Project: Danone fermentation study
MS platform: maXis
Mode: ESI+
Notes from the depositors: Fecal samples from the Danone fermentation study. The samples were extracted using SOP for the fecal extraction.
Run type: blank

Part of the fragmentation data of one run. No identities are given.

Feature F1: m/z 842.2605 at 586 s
842.2538 : 100%
840.5917 : 24%
783.8718 : 21%
840.2725 : 21%
839.9313 : 17%
784.5411 : 14%
783.5503 : 11%
157.1208 : 11%
784.2034 : 10%
337.1070 : 9%
838.6187 : 9%
467.3108 : 8%
704.6107 : 8%
99.0824 : 7%

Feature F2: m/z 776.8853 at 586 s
467.3128 : 100%
438.2881 : 85%
87.0445 : 77%
496.3320 : 76%
175.1322 : 66%
99.0816 : 62%
117.0902 : 60%
447.2968 : 53%
679.4637 : 49%
81.0306 : 47%
554.3727 : 45%
554.8732 : 44%
233.1780 : 42%
496.8383 : 38%

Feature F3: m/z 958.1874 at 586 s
958.1942 : 100%
233.1738 : 23%
956.4374 : 21%
956.2285 : 20%
936.6510 : 19%
175.1311 : 19%
912.6429 : 19%
447.2909 : 18%
794.4962 : 17%
937.1292 : 17%
186.1248 : 15%
955.7006 : 15%
117.0867 : 14%
704.6385 : 14%

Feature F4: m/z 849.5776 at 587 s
849.5737 : 100%
847.5939 : 36%
847.1024 : 32%
845.5831 : 12%
826.5693 : 11%
847.2472 : 10%
846.5851 : 8%
99.0802 : 8%
846.0706 : 7%
847.7064 : 7%
845.0978 : 6%
206.1425 : 6%
115.0696 : 5%
157.1274 : 5%

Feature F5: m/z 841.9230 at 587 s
841.9199 : 100%
783.8802 : 29%
840.2617 : 28%
784.2029 : 21%
783.5411 : 18%
784.5538 : 13%
704.6229 : 8%
795.5464 : 8%
839.9278 : 8%
337.1049 : 8%
409.2687 : 7%
81.0276 : 7%
583.3918 : 6%
719.4963 : 6%

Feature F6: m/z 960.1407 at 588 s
960.1434 : 100%
958.1939 : 51%
957.6663 : 43%
957.1700 : 19%
87.0429 : 15%
117.0898 : 7%
175.1297 : 6%
337.1122 : 6%
937.1198 : 6%
937.6562 : 5%
957.7402 : 5%
958.3287 : 5%
783.8793 : 4%
793.4935 : 4%

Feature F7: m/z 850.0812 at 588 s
850.0779 : 100%
847.1035 : 29%
847.5994 : 28%
848.1033 : 20%
846.5846 : 17%
845.5825 : 8%
847.2405 : 7%
827.5698 : 7%
827.0599 : 7%
826.5757 : 7%
847.6702 : 7%
365.1362 : 6%
846.0828 : 5%
117.0923 : 5%

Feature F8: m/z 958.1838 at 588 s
958.1808 : 100%
937.1415 : 55%
87.0443 : 45%
956.1917 : 42%
175.1323 : 41%
337.1059 : 40%
937.6577 : 39%
793.5007 : 27%
873.0863 : 24%
203.1315 : 24%
955.7000 : 20%
783.5533 : 20%
956.6685 : 20%
621.4282 : 19%

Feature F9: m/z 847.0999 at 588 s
845.0836 : 100%
844.5761 : 93%
843.5552 : 72%
844.0659 : 70%
842.9211 : 52%
847.0986 : 50%
845.5984 : 42%
843.2585 : 41%
826.5751 : 35%
842.5832 : 22%
365.1361 : 21%
820.5522 : 20%
827.0757 : 17%
87.0483 : 16%

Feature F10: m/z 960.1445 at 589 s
960.1437 : 100%
957.6652 : 33%
958.1832 : 29%
957.1635 : 25%
81.0343 : 8%
87.0429 : 6%
937.1400 : 6%
175.1330 : 5%
957.9955 : 4%
936.6376 : 3%
957.5553 : 3%
186.1257 : 3%
365.1385 : 3%
957.2579 : 3%

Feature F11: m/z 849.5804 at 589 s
849.5772 : 100%
847.0933 : 29%
847.5995 : 29%
157.1211 : 15%
846.5854 : 14%
845.5794 : 9%
845.5391 : 8%
845.2362 : 7%
827.0569 : 7%
371.2421 : 6%
847.2595 : 6%
293.7074 : 6%
846.9080 : 6%
847.6716 : 6%

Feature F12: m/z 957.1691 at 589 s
957.1569 : 100%
87.0441 : 82%
936.6431 : 68%
937.6440 : 65%
175.1305 : 56%
937.1411 : 56%
117.0901 : 36%
954.6930 : 32%
203.1300 : 27%
337.1039 : 26%
949.6770 : 23%
939.1514 : 20%
145.0867 : 19%
233.1831 : 18%

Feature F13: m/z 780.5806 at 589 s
117.0908 : 100%
175.1315 : 87%
467.3089 : 85%
525.3516 : 66%
554.8800 : 64%
583.8977 : 64%
737.5098 : 62%
441.3027 : 62%
233.1727 : 59%
496.3306 : 59%
409.2703 : 54%
525.8514 : 54%
447.2936 : 54%
777.5450 : 52%

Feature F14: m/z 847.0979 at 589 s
844.5734 : 100%
843.5752 : 88%
845.0873 : 69%
844.0590 : 66%
847.1021 : 48%
842.9189 : 36%
845.5946 : 35%
843.2620 : 32%
826.5779 : 22%
842.5797 : 18%
99.0798 : 17%
827.0607 : 13%
783.8812 : 12%
829.0472 : 12%

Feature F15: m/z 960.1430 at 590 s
960.1442 : 100%
957.6624 : 29%
958.1799 : 26%
957.1669 : 24%
937.1467 : 7%
87.0440 : 7%
937.6378 : 4%
117.0889 : 4%
936.6389 : 3%
81.0300 : 3%
956.9973 : 3%
957.7426 : 3%
957.3179 : 2%
258.1622 : 2%

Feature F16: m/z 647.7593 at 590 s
337.1035 : 100%
647.7593 : 30%
338.1078 : 13%
117.0895 : 10%
87.0442 : 8%
244.1643 : 7%
186.1256 : 6%
248.1662 : 5%
157.1021 : 4%
175.1312 : 4%
487.3214 : 3%
258.1703 : 3%
247.8356 : 3%
554.3961 : 3%

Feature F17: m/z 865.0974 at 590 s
865.0942 : 100%
860.9081 : 40%
863.1252 : 25%
863.5703 : 24%
861.5856 : 23%
861.2544 : 21%
862.1187 : 17%
190.8994 : 16%
862.6317 : 15%
842.2510 : 15%
157.1204 : 13%
860.5688 : 12%
117.0909 : 12%
273.1830 : 11%

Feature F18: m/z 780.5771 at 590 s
117.0916 : 100%
325.2220 : 94%
525.3503 : 89%
467.3076 : 89%
438.2895 : 87%
447.2963 : 74%
409.2664 : 73%
554.3671 : 73%
286.8608 : 72%
389.2499 : 68%
306.2067 : 62%
737.5013 : 57%
87.0440 : 54%
215.1452 : 53%

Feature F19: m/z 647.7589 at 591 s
337.1035 : 100%
647.7555 : 37%
338.1076 : 12%
337.0480 : 6%
186.1247 : 5%
81.0294 : 5%
287.1871 : 4%
87.0429 : 3%
244.1624 : 3%
643.2172 : 3%

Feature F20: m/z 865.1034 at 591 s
865.0952 : 100%
862.6263 : 14%
860.9238 : 12%
861.2701 : 12%
863.1349 : 11%
862.1144 : 10%
863.5668 : 9%
861.5753 : 9%
99.0795 : 8%
337.0985 : 7%
365.1408 : 7%
862.7100 : 6%
787.0314 : 5%
842.2403 : 5%

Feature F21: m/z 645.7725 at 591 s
337.1042 : 100%
117.0907 : 67%
87.0451 : 51%
215.1464 : 46%
81.0311 : 38%
645.7686 : 33%
643.4830 : 26%
371.2445 : 25%
244.1671 : 24%
641.9359 : 23%
247.8311 : 19%
229.1416 : 18%
233.1747 : 18%
99.0800 : 17%

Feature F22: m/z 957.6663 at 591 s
957.6664 : 100%
87.0439 : 25%
937.1409 : 16%
936.6361 : 13%
937.6367 : 11%
954.6877 : 11%
955.6864 : 10%
955.1892 : 7%
938.6454 : 5%
229.1423 : 5%
175.1320 : 4%
99.0802 : 4%
88.0468 : 4%
81.0315 : 4%

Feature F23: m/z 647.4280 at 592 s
337.1049 : 100%
647.4258 : 72%
338.1077 : 11%
447.2898 : 8%
233.1754 : 7%
229.1394 : 7%
186.1232 : 6%
87.0419 : 5%
81.0304 : 4%
117.0857 : 4%
645.7746 : 4%
645.5165 : 4%
389.2507 : 4%
235.1411 : 3%

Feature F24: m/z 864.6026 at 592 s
864.6005 : 100%
860.9194 : 25%
862.6255 : 22%
862.1186 : 21%
861.2623 : 14%
861.9341 : 12%
786.5457 : 9%
860.5790 : 9%
861.6040 : 7%
860.2682 : 7%
365.1335 : 6%
157.1196 : 6%
669.4424 : 6%
861.0934 : 5%

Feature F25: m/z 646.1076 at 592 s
337.1064 : 100%
87.0441 : 24%
175.1310 : 18%
117.0920 : 14%
186.1250 : 14%
643.3904 : 11%
215.1403 : 11%
229.1469 : 10%
200.1210 : 10%
429.2799 : 10%
641.1215 : 9%
244.1670 : 9%
247.8324 : 9%
257.1661 : 9%

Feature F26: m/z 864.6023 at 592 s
864.5999 : 100%
862.6161 : 41%
860.9208 : 22%
861.2569 : 22%
861.5835 : 17%
862.1161 : 15%
860.5767 : 14%
862.2635 : 12%
99.0800 : 10%
860.2390 : 8%
117.0899 : 7%
157.1221 : 6%
861.6696 : 6%
784.2034 : 6%

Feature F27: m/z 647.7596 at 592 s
337.1060 : 100%
647.7646 : 41%
87.0436 : 10%
338.1122 : 9%
200.1215 : 4%
117.0906 : 4%
175.1348 : 4%
81.0306 : 4%
645.5166 : 3%

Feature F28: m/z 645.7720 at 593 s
337.1019 : 100%
642.4336 : 43%
87.0457 : 41%
200.1251 : 38%
643.5018 : 30%
257.1573 : 27%
643.4210 : 26%
229.1439 : 25%
244.1680 : 25%
186.1263 : 25%
645.7745 : 25%
316.1935 : 24%
133.0857 : 23%
429.2828 : 23%

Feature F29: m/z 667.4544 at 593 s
667.4514 : 100%
81.0300 : 20%
117.0870 : 20%
664.6241 : 20%
247.8304 : 19%
665.6297 : 16%
311.2913 : 15%
258.1626 : 14%
233.1715 : 12%
115.0751 : 10%
665.5753 : 10%
264.2718 : 9%
665.8030 : 9%
291.2155 : 8%

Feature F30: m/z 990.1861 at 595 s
990.1880 : 100%
987.2075 : 25%
988.6819 : 22%
987.7272 : 16%
233.1747 : 11%
988.2142 : 10%
986.1896 : 8%
365.1409 : 6%
902.6171 : 6%
99.0814 : 5%
175.1311 : 5%
337.1017 : 5%
951.6422 : 5%
901.6290 : 4%

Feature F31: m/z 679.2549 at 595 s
365.1351 : 100%
337.1025 : 49%
366.1397 : 26%
677.4112 : 13%
338.1100 : 7%
675.9558 : 3%

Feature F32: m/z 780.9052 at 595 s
737.5020 : 100%
679.4565 : 97%
325.2181 : 88%
583.3932 : 82%
447.2977 : 81%
496.3315 : 79%
505.3375 : 79%
467.3105 : 79%
99.0808 : 78%
117.0913 : 74%
175.1333 : 72%
438.2840 : 67%
101.0943 : 62%
525.8546 : 55%

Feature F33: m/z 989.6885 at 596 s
989.6873 : 100%
987.7107 : 15%
987.2084 : 12%
986.7109 : 5%
117.0896 : 5%
87.0451 : 4%
985.2339 : 4%
366.1451 : 4%
986.2222 : 4%
966.1635 : 3%
743.4794 : 3%
951.2037 : 3%
985.2749 : 3%
777.6930 : 3%

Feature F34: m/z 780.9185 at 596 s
737.5090 : 100%
525.3495 : 99%
363.9150 : 90%
186.1226 : 84%
563.3745 : 81%
117.0914 : 81%
409.2683 : 80%
438.2904 : 78%
554.3727 : 74%
679.4598 : 72%
467.8123 : 69%
267.1789 : 68%
467.3079 : 68%
380.2458 : 64%

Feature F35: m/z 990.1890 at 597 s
990.1921 : 100%
988.6644 : 25%
987.7012 : 20%
987.2087 : 14%
988.2117 : 11%
986.6873 : 9%
366.1397 : 5%
175.1338 : 4%
938.6724 : 4%
939.3266 : 4%
99.0798 : 4%
986.2090 : 4%
87.0410 : 4%
427.8048 : 4%

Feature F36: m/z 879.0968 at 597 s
879.1019 : 100%
876.6088 : 24%
876.1214 : 21%
877.1332 : 18%
607.2574 : 13%
875.6024 : 10%
855.5828 : 10%
856.1154 : 9%
875.9412 : 9%
821.5485 : 9%
875.0902 : 8%
175.1281 : 8%
487.3287 : 8%
876.5023 : 8%

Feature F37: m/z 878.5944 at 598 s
878.5950 : 100%
876.1144 : 27%
876.6201 : 26%
874.5995 : 9%
496.3223 : 8%
856.0934 : 8%
822.2281 : 8%
157.1268 : 8%
875.1017 : 7%
874.0907 : 6%
876.4654 : 6%
876.6912 : 6%
337.1172 : 5%
554.3617 : 5%

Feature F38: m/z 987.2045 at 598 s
987.2065 : 100%
87.0430 : 93%
175.1335 : 37%
117.0919 : 29%
337.0983 : 27%
985.6625 : 25%
966.6496 : 22%
291.2156 : 21%
983.7120 : 21%
985.2213 : 21%
680.4564 : 20%
984.6088 : 17%
984.1740 : 16%
984.7063 : 16%

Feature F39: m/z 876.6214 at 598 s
873.0798 : 100%
873.5993 : 82%
872.5878 : 49%
874.0920 : 44%
876.6325 : 28%
157.1199 : 21%
874.6364 : 20%
874.5839 : 18%
855.5909 : 17%
612.4131 : 16%
875.0959 : 13%
822.2222 : 12%
873.0173 : 12%
783.8976 : 11%

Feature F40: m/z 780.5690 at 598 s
447.2966 : 100%
496.8352 : 89%
438.2888 : 86%
467.3091 : 76%
554.3776 : 73%
438.7864 : 72%
157.1207 : 70%
679.4573 : 67%
175.1337 : 64%
737.5048 : 64%
99.0794 : 64%
738.5046 : 63%
496.3391 : 62%
680.4673 : 62%

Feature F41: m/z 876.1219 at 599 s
873.6029 : 100%
872.5781 : 81%
874.0897 : 75%
873.0814 : 60%
876.1130 : 47%
874.5977 : 44%
337.1041 : 32%
593.2710 : 31%
855.5946 : 25%
533.2542 : 19%
255.1639 : 14%
306.2040 : 14%
157.1287 : 13%
206.1440 : 13%

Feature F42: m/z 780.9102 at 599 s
117.0913 : 100%
737.5032 : 95%
447.2975 : 76%
496.3277 : 75%
554.3717 : 71%
525.3481 : 70%
99.0795 : 70%
621.4171 : 69%
325.2200 : 68%
409.2671 : 65%
612.4144 : 63%
554.8729 : 63%
389.2485 : 60%
467.3113 : 59%

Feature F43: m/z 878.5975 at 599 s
878.5986 : 100%
876.6260 : 37%
876.1150 : 32%
874.6086 : 16%
856.1050 : 10%
855.5933 : 9%
875.1340 : 7%
875.7061 : 7%
291.2097 : 6%
157.1214 : 6%
99.0817 : 6%
337.1101 : 5%
874.0979 : 5%
876.0447 : 5%

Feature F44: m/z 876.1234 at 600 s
873.0847 : 100%
874.1028 : 86%
873.5906 : 83%
872.5768 : 67%
876.1151 : 63%
874.6100 : 37%
593.2781 : 18%
855.6079 : 16%
157.1198 : 16%
226.9521 : 16%
857.0994 : 15%
872.8054 : 14%
826.5734 : 14%
874.0171 : 14%

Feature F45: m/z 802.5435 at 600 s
802.5452 : 100%
783.8747 : 48%
800.5539 : 42%
783.5495 : 40%
784.5519 : 32%
87.0446 : 25%
337.1047 : 24%
784.2142 : 24%
800.8637 : 19%
799.6940 : 17%
203.1259 : 14%
81.0312 : 12%
589.4316 : 12%
799.5350 : 12%

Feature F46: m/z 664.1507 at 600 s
117.0919 : 100%
186.1248 : 67%
87.0469 : 51%
215.1407 : 46%
81.0291 : 38%
233.1729 : 37%
175.1337 : 36%
273.6972 : 34%
309.2776 : 32%
229.1428 : 28%
244.1645 : 28%
310.2792 : 27%
371.2491 : 27%
661.4454 : 24%

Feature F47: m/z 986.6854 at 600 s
986.6788 : 100%
87.0441 : 66%
984.7133 : 47%
965.6777 : 37%
984.2085 : 37%
965.6509 : 33%
966.1573 : 32%
117.0903 : 31%
983.7283 : 26%
337.1051 : 25%
902.6265 : 24%
983.6822 : 20%
765.4930 : 18%
901.6102 : 18%

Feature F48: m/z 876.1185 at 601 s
872.5768 : 100%
874.1006 : 87%
873.5980 : 71%
873.0829 : 69%
876.1125 : 57%
874.6026 : 37%
855.5684 : 19%
81.0315 : 19%
874.0460 : 16%
783.5340 : 15%
157.1237 : 14%
850.0772 : 14%
389.2469 : 13%
873.6971 : 13%

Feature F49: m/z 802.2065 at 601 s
802.2114 : 100%
783.8723 : 50%
784.2021 : 35%
800.5577 : 33%
783.5405 : 28%
799.5200 : 22%
784.5550 : 17%
117.0887 : 17%
784.3213 : 15%
798.8868 : 15%
87.0426 : 13%
663.6240 : 13%
800.6311 : 13%
337.1330 : 13%

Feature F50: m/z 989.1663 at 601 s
989.1684 : 100%
986.6853 : 46%
987.1913 : 33%
986.1781 : 25%
87.0452 : 11%
965.6599 : 7%
984.7303 : 4%
966.1615 : 4%
986.5685 : 3%
337.1032 : 3%
985.2345 : 3%
986.0907 : 3%
984.6693 : 2%
987.4880 : 2%

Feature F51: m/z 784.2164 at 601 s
784.2115 : 100%
782.2260 : 18%
781.8912 : 16%
782.5596 : 15%
496.3346 : 7%
99.0812 : 6%
563.3787 : 6%
117.0905 : 5%
438.2849 : 5%
679.4644 : 4%
525.3495 : 4%
621.4180 : 4%
447.2967 : 4%
554.3745 : 4%

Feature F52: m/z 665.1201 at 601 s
117.0912 : 100%
87.0434 : 91%
665.1191 : 79%
186.1227 : 73%
175.1340 : 73%
215.1460 : 67%
313.1953 : 57%
81.0312 : 48%
292.2185 : 46%
663.4480 : 43%
401.2768 : 40%
663.6083 : 40%
487.3286 : 39%
261.1696 : 37%

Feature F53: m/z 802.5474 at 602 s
802.5399 : 100%
800.5265 : 32%
783.8823 : 30%
799.2291 : 27%
87.0441 : 25%
800.5764 : 24%
81.0327 : 21%
117.0892 : 19%
783.5436 : 18%
799.5715 : 17%
784.2075 : 17%
200.1234 : 12%
800.0034 : 12%
175.1327 : 11%

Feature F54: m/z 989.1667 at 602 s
989.1686 : 100%
986.6897 : 32%
986.1867 : 26%
987.2048 : 22%
966.1609 : 7%
87.0454 : 6%
965.6584 : 5%
987.6132 : 3%
966.6459 : 3%
99.0793 : 3%
175.1353 : 2%
937.6323 : 2%
985.2401 : 2%
229.1547 : 2%

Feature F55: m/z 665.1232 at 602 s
87.0439 : 100%
117.0900 : 61%
244.1701 : 52%
663.4622 : 47%
309.2791 : 46%
175.1341 : 38%
665.1243 : 33%
99.0800 : 32%
247.8375 : 32%
186.1236 : 28%
662.4473 : 28%
215.1478 : 27%
316.2121 : 25%
81.0321 : 24%

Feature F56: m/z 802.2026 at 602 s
802.2074 : 100%
783.5427 : 40%
783.8735 : 39%
87.0446 : 35%
800.5583 : 35%
798.8996 : 22%
784.2166 : 22%
784.5332 : 19%
799.5461 : 17%
337.1041 : 16%
795.5453 : 15%
799.2342 : 15%
171.0999 : 12%
99.0799 : 10%

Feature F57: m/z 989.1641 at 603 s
989.1656 : 100%
986.6873 : 35%
987.1996 : 27%
986.1889 : 24%
87.0445 : 10%
966.1619 : 6%
965.6559 : 6%
966.6678 : 3%
203.1263 : 2%
967.1535 : 2%
117.0903 : 2%
984.7028 : 2%
987.5533 : 2%
145.0854 : 1%

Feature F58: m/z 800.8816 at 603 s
800.8796 : 100%
783.5353 : 86%
783.8699 : 74%
87.0448 : 55%
203.1281 : 48%
316.2040 : 33%
799.2625 : 32%
380.2397 : 31%
798.5817 : 29%
798.9130 : 28%
797.6906 : 27%
798.8167 : 26%
101.0722 : 25%
259.8164 : 25%

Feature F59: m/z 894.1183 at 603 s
894.1205 : 100%
891.6382 : 22%
891.1569 : 20%
816.0732 : 14%
87.0434 : 13%
233.1793 : 13%
892.6078 : 12%
892.1482 : 11%
842.2360 : 11%
883.6374 : 10%
337.1092 : 9%
229.1432 : 9%
891.7189 : 8%
841.9309 : 8%

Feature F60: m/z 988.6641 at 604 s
988.6608 : 100%
986.6857 : 34%
986.1885 : 33%
87.0441 : 9%
966.1500 : 7%
965.6644 : 7%
966.6725 : 4%
81.0315 : 2%
145.0855 : 2%
984.7198 : 2%
937.1357 : 2%
937.6539 : 2%
233.1749 : 2%
987.0698 : 2%

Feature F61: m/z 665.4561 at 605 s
229.1411 : 100%
117.0900 : 79%
87.0432 : 75%
200.1208 : 64%
662.4534 : 60%
81.0307 : 55%
233.1754 : 47%
663.4760 : 40%
257.1621 : 38%
186.1234 : 36%
145.0863 : 36%
663.4239 : 34%
247.8284 : 32%
648.1086 : 32%

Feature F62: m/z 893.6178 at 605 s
893.6185 : 100%
157.1200 : 18%
891.6863 : 13%
841.9290 : 12%
891.1483 : 11%
891.6342 : 11%
99.0819 : 10%
783.5667 : 9%
841.5791 : 8%
206.1447 : 8%
727.9742 : 7%
890.6124 : 7%
735.6091 : 7%
115.0763 : 6%

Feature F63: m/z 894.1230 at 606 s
894.1219 : 100%
891.1312 : 27%
891.6588 : 23%
157.1238 : 13%
337.1071 : 11%
892.1597 : 10%
229.1424 : 10%
842.2491 : 9%
539.2491 : 8%
783.8780 : 8%
784.5488 : 8%
858.6724 : 7%
866.8160 : 7%
403.7720 : 7%

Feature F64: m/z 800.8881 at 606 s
800.8833 : 100%
87.0441 : 37%
200.1274 : 34%
783.8989 : 33%
799.2490 : 29%
99.0804 : 28%
244.1687 : 28%
783.5491 : 26%
763.5235 : 24%
797.6389 : 22%
297.1991 : 21%
157.1242 : 20%
735.4762 : 20%
684.4521 : 19%

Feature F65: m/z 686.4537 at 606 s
686.4445 : 100%
157.1002 : 16%
273.1818 : 13%
684.4635 : 13%
247.8330 : 13%
641.4216 : 13%
87.0409 : 12%
427.2851 : 12%
684.6272 : 11%
684.3742 : 11%
683.4912 : 11%
177.1177 : 10%
668.8306 : 10%
418.2491 : 10%

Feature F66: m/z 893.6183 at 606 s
893.6143 : 100%
891.6506 : 37%
891.1538 : 17%
841.5943 : 10%
841.9120 : 10%
841.5665 : 9%
891.0556 : 8%
539.2457 : 7%
159.1411 : 7%
101.0973 : 7%
890.6082 : 6%
157.1224 : 6%
264.1785 : 6%
784.8748 : 6%

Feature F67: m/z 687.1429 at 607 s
685.4313 : 100%
687.1337 : 27%
247.8303 : 9%
117.0867 : 8%
186.1231 : 6%
668.4636 : 5%
157.1208 : 5%
290.9666 : 5%
684.4941 : 5%
371.2451 : 4%
167.0913 : 4%
683.9470 : 4%
244.1707 : 4%
293.6882 : 4%

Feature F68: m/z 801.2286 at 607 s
783.5412 : 100%
799.2325 : 84%
783.8765 : 79%
87.0441 : 62%
799.5512 : 55%
505.3288 : 38%
728.9938 : 35%
757.5618 : 35%
799.7085 : 32%
797.5551 : 32%
255.1536 : 31%
786.8623 : 30%
799.6347 : 30%
203.1242 : 29%

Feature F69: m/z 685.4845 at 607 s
117.0903 : 100%
683.4618 : 93%
525.8610 : 83%
175.1285 : 80%
643.4392 : 78%
609.4112 : 74%
667.4413 : 74%
234.1758 : 73%
639.9480 : 65%
682.4971 : 65%
375.2217 : 58%
484.4109 : 58%
667.8080 : 57%
75.9280 : 55%

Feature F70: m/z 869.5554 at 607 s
869.5624 : 100%
593.2682 : 88%
865.7173 : 31%
533.2554 : 29%
867.5732 : 29%
866.0998 : 25%
865.5823 : 23%
87.0456 : 23%
594.2734 : 23%
866.6937 : 23%
365.1333 : 21%
803.2000 : 21%
866.2669 : 20%
784.2358 : 20%

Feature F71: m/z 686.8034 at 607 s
686.8008 : 100%
117.0915 : 13%
99.0816 : 10%
186.1214 : 10%
666.4316 : 9%
684.4910 : 8%
157.1217 : 8%
683.9424 : 7%
684.9464 : 7%
248.1422 : 6%
684.8192 : 6%
337.1033 : 6%
684.3741 : 6%
158.8988 : 6%

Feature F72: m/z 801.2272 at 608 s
87.0449 : 100%
801.2274 : 93%
799.2436 : 70%
784.2191 : 66%
783.8699 : 65%
81.0309 : 62%
783.5391 : 55%
101.0986 : 49%
797.5613 : 37%
115.0739 : 37%
337.1027 : 34%
458.2842 : 33%
583.3804 : 31%
417.2414 : 30%

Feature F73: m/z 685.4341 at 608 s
685.4375 : 100%
267.1735 : 10%
215.1470 : 8%
366.1372 : 8%
175.1313 : 7%
682.4106 : 7%
117.0857 : 6%
338.1113 : 6%
323.1085 : 6%
442.0765 : 6%
386.3445 : 6%
683.4434 : 5%
408.7680 : 5%
460.3058 : 5%

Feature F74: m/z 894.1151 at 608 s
894.1213 : 100%
891.1464 : 26%
891.6451 : 20%
841.9192 : 16%
892.1555 : 14%
337.1053 : 11%
842.2335 : 10%
157.1239 : 10%
293.2047 : 9%
87.0407 : 9%
842.5854 : 9%
99.0828 : 8%
203.1321 : 8%
891.7177 : 7%

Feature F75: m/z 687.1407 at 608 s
687.1359 : 100%
685.4354 : 94%
684.8094 : 14%
117.0889 : 11%
244.1793 : 11%
267.1778 : 11%
685.1428 : 10%
685.4992 : 10%
667.4536 : 9%
684.9560 : 8%
336.9952 : 8%
157.1186 : 7%
685.3176 : 7%
306.2060 : 7%

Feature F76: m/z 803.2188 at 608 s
803.2244 : 100%
800.5521 : 51%
800.8917 : 40%
801.5713 : 31%
801.2266 : 29%
783.5425 : 21%
783.8790 : 21%
87.0430 : 19%
799.5873 : 15%
784.2017 : 11%
737.5316 : 9%
467.3007 : 9%
496.3087 : 9%
801.1346 : 9%

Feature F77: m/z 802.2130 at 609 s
802.2098 : 100%
783.8754 : 32%
800.5517 : 31%
87.0434 : 27%
783.5392 : 16%
799.5670 : 16%
799.2377 : 15%
799.9255 : 12%
389.2429 : 12%
409.2675 : 12%
800.0367 : 11%
258.1614 : 11%
313.1902 : 10%
115.0784 : 10%

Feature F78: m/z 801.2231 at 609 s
801.2238 : 100%
783.8781 : 55%
87.0445 : 45%
783.5375 : 28%
799.5715 : 25%
799.6036 : 23%
117.0891 : 22%
799.2526 : 18%
784.2103 : 17%
798.9021 : 17%
799.5153 : 17%
99.0814 : 16%
733.9864 : 16%
162.9937 : 15%

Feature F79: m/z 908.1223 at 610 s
908.1207 : 100%
905.1398 : 24%
906.1333 : 22%
863.5792 : 16%
905.6390 : 15%
904.6285 : 14%
903.6348 : 8%
904.1395 : 8%
337.1175 : 8%
175.1332 : 7%
885.1095 : 6%
99.0795 : 6%
305.8700 : 6%
629.3893 : 6%

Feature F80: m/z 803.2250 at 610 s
803.2203 : 100%
800.8831 : 19%
801.2270 : 19%
800.5485 : 14%
801.5735 : 13%
87.0431 : 10%
783.8749 : 9%
784.2156 : 8%
81.0290 : 8%
783.5244 : 7%
438.2931 : 7%
331.1974 : 5%
257.1639 : 5%
800.0385 : 5%

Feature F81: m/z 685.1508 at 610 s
685.1519 : 100%
117.0945 : 70%
681.4656 : 69%
244.1695 : 69%
233.1690 : 57%
87.0438 : 56%
683.4434 : 54%
186.1253 : 53%
115.0770 : 50%
175.1341 : 49%
338.1101 : 48%
365.1311 : 48%
682.8123 : 45%
215.1547 : 44%

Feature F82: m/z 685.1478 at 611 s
685.1420 : 100%
117.0904 : 79%
175.1336 : 64%
267.1831 : 51%
244.1681 : 47%
233.1762 : 44%
215.1428 : 41%
337.1125 : 38%
87.0452 : 35%
258.1640 : 33%
99.0811 : 30%
247.8268 : 30%
273.1867 : 29%
203.1263 : 28%

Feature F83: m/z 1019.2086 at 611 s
1017.6818 : 100%
1019.1979 : 89%
1016.2183 : 28%
1015.6933 : 20%
1015.2203 : 13%
1016.7065 : 12%
87.0446 : 11%
1017.2290 : 8%
972.1624 : 8%
117.0896 : 7%
989.6921 : 6%
1017.0553 : 6%
965.6559 : 6%
988.6703 : 6%

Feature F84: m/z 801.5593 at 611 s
87.0435 : 100%
801.5585 : 61%
783.5383 : 36%
799.5438 : 24%
200.1206 : 23%
784.2117 : 23%
798.9070 : 21%
679.4623 : 18%
583.3906 : 17%
795.5462 : 16%
799.8804 : 16%
621.4146 : 15%
229.1388 : 14%
387.2403 : 13%

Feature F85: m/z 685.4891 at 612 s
87.0434 : 100%
233.1756 : 46%
117.0900 : 43%
215.1467 : 33%
683.4480 : 32%
291.2144 : 29%
81.0302 : 26%
186.1232 : 25%
438.2888 : 25%
337.1012 : 24%
621.4218 : 23%
203.1276 : 22%
267.1730 : 22%
325.2228 : 21%

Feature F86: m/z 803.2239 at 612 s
803.2243 : 100%
801.5688 : 24%
800.8915 : 21%
801.2228 : 19%
800.5590 : 18%
87.0457 : 12%
117.0915 : 8%
784.2172 : 8%
554.3834 : 6%
783.5561 : 6%
799.5501 : 6%
244.1661 : 6%
389.2487 : 6%
510.3286 : 5%

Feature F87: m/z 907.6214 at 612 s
907.6226 : 100%
905.6427 : 23%
905.1448 : 11%
884.6190 : 9%
903.1218 : 9%
904.1408 : 8%
905.5803 : 7%
337.1116 : 6%
157.1235 : 6%
121.1040 : 6%
802.5222 : 5%
885.1236 : 5%
903.6408 : 5%
371.2389 : 5%

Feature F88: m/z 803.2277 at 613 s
803.2231 : 100%
801.2347 : 28%
801.5715 : 24%
800.5595 : 19%
800.8903 : 13%
87.0456 : 12%
799.5746 : 8%
99.0799 : 7%
409.2713 : 6%
783.8630 : 6%
801.6807 : 5%
784.5400 : 5%
784.2010 : 5%
799.9228 : 5%

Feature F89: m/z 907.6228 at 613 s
907.6182 : 100%
905.1419 : 27%
905.6412 : 17%
884.6086 : 16%
885.1179 : 13%
903.6390 : 10%
904.1122 : 7%
87.0427 : 7%
581.2765 : 6%
903.1153 : 6%
337.0952 : 6%
595.4072 : 6%
885.6123 : 5%
863.5820 : 5%

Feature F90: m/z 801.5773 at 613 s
799.2443 : 100%
737.5207 : 75%
87.0423 : 71%
117.0916 : 71%
783.5458 : 68%
99.0806 : 61%
337.1058 : 59%
145.0898 : 58%
799.5762 : 58%
244.1646 : 56%
795.8928 : 56%
799.5406 : 56%
371.2436 : 52%
429.2732 : 51%

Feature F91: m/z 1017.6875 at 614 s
1017.6889 : 100%
1015.7140 : 35%
1015.2095 : 31%
995.1848 : 9%
995.6921 : 8%
994.6793 : 6%
87.0447 : 6%
203.1328 : 5%
996.1934 : 4%
1013.2266 : 4%
1013.7543 : 3%
175.1369 : 3%
287.1441 : 3%
200.1290 : 2%
